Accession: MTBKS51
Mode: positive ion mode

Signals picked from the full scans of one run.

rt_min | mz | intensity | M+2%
15.78 | 672.651 | 4.3e1 | -
15.78 | 365.296 | 4.2e1 | -
15.78 | 442.435 | 4.2e1 | -
15.79 | 579.565 | 9.6e1 | -
15.79 | 366.318 | 8.7e1 | -
15.79 | 674.654 | 5.7e1 | -
15.79 | 635.636 | 4.7e1 | -
15.79 | 795.545 | 3.3e1 | -
15.79 | 420.346 | 3.2e1 | -
15.80 | 487.380 | 1.0e2 | -
15.80 | 584.502 | 1.0e2 | -
15.80 | 512.526 | 9.4e1 | -
15.80 | 366.323 | 8.9e1 | -
15.80 | 575.536 | 8.7e1 | -
15.80 | 630.603 | 7.6e1 | -
15.80 | 624.641 | 7.0e1 | -
15.80 | 662.658 | 7.0e1 | -
15.80 | 422.372 | 7.2e1 | -
15.80 | 469.441 | 6.6e1 | -
15.80 | 690.681 | 4.4e1 | -
15.80 | 474.390 | 4.3e1 | -
15.80 | 384.353 | 4.1e1 | -
15.80 | 142.991 | 3.9e1 | -
15.80 | 704.536 | 3.7e1 | -
15.80 | 625.654 | 3.7e1 | -
15.80 | 494.818 | 3.2e1 | -
15.81 | 586.532 | 1.1e2 | -
15.81 | 571.484 | 9.8e1 | -
15.81 | 540.442 | 6.5e1 | -
15.81 | 488.415 | 5.9e1 | -
15.81 | 619.605 | 5.2e1 | -
15.81 | 460.385 | 4.5e1 | -
15.81 | 217.109 | 3.8e1 | -
15.81 | 643.594 | 3.7e1 | -
15.81 | 485.498 | 3.1e1 | -
15.82 | 512.425 | 9.9e1 | -
15.82 | 505.446 | 8.4e1 | -
15.82 | 377.308 | 5.8e1 | -
15.82 | 433.350 | 5.5e1 | -
15.82 | 676.671 | 5.2e1 | -
15.82 | 511.406 | 4.7e1 | -
15.82 | 431.338 | 3.6e1 | -
15.82 | 788.626 | 3.1e1 | -
15.83 | 543.458 | 7.9e1 | -
15.83 | 746.572 | 7.5e1 | -
15.83 | 626.559 | 6.2e1 | -
15.83 | 419.336 | 5.7e1 | -
15.83 | 569.466 | 5.4e1 | -
15.83 | 703.559 | 5.3e1 | -
15.83 | 716.573 | 4.8e1 | -
15.83 | 730.584 | 3.1e1 | -
15.84 | 530.463 | 9.5e1 | -
15.84 | 495.472 | 7.8e1 | -
15.84 | 502.428 | 6.3e1 | -
15.84 | 595.607 | 5.6e1 | -
15.84 | 790.606 | 5.1e1 | -
15.84 | 660.499 | 4.2e1 | -
15.84 | 666.699 | 4.2e1 | -
15.85 | 441.371 | 1.1e2 | -
15.85 | 634.625 | 1.0e2 | -
15.85 | 497.476 | 1.0e2 | -
15.85 | 509.486 | 1.0e2 | -
15.85 | 397.222 | 9.0e1 | -
15.85 | 504.451 | 8.9e1 | -
15.85 | 599.527 | 7.6e1 | -
15.85 | 559.489 | 7.6e1 | -
15.85 | 477.411 | 7.4e1 | -
15.85 | 567.573 | 7.2e1 | -
15.85 | 490.432 | 7.1e1 | -
15.85 | 473.371 | 6.8e1 | -
15.85 | 453.417 | 6.7e1 | -
15.85 | 605.592 | 6.4e1 | -
15.85 | 513.524 | 5.4e1 | -
15.85 | 617.482 | 5.2e1 | -
15.85 | 396.225 | 5.0e1 | -
15.85 | 406.340 | 3.8e1 | -
15.85 | 367.309 | 3.5e1 | -
15.85 | 245.886 | 3.3e1 | -
15.86 | 396.338 | 1.2e2 | -
15.86 | 577.553 | 1.0e2 | -
15.86 | 243.890 | 8.0e1 | -
15.86 | 475.404 | 7.2e1 | -
15.86 | 141.988 | 7.0e1 | -
15.86 | 583.498 | 6.7e1 | -
15.86 | 486.396 | 5.8e1 | -
15.86 | 704.713 | 4.7e1 | -
15.86 | 393.225 | 4.6e1 | -
15.86 | 398.210 | 4.0e1 | -
15.86 | 525.407 | 4.0e1 | -
15.86 | 567.461 | 3.8e1 | -
15.86 | 351.269 | 3.5e1 | -
15.86 | 697.603 | 3.4e1 | -
15.86 | 420.355 | 3.4e1 | -
15.86 | 539.534 | 1.1e2 | -
15.86 | 612.560 | 1.0e2 | -
15.86 | 591.567 | 9.4e1 | -
15.86 | 484.490 | 9.3e1 | -
15.86 | 543.447 | 8.5e1 | -
15.86 | 581.584 | 7.4e1 | -
15.86 | 541.448 | 6.8e1 | -
